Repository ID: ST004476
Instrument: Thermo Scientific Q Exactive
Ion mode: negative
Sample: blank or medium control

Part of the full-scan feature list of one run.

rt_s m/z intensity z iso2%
851 91.030 2.0e4 - -
852 141.071 5.4e4 - -
854 98.974 3.3e4 - -
855 100.946 2.2e4 - -
855 123.035 2.1e4 - -
856 141.070 5.7e4 - -
857 135.045 9.2e4 - -
858 297.153 2.6e4 - -
858 159.009 2.0e4 - -
859 123.035 2.2e4 - -
860 141.071 4.7e4 - -
861 146.908 2.0e4 - -
861 202.934 1.9e4 - -
862 97.001 3.2e4 - -
862 106.025 2.7e4 - -
863 279.000 2.2e4 - -
863 156.998 1.6e5 - -
863 91.030 2.0e4 - -
864 135.045 8.9e4 - -
864 119.050 2.9e4 - -
865 155.064 3.1e4 - -
865 157.994 2.6e4 - -
866 119.049 2.3e4 - -
866 106.041 1.7e5 - -
866 107.036 4.4e4 - -
866 243.160 3.0e4 - -
866 105.046 2.7e4 - -
866 187.134 2.6e4 - -
866 91.030 2.4e4 - -
866 94.951 2.3e4 - -
866 221.154 2.2e4 - -
866 266.187 2.0e4 - -
867 155.064 3.7e4 - -
867 95.011 2.1e4 - -
867 203.056 2.0e4 - -
869 176.983 3.7e4 - -
869 167.038 3.2e4 - -
869 315.254 2.2e4 - -
869 182.988 4.5e4 - -
869 154.940 3.5e4 - -
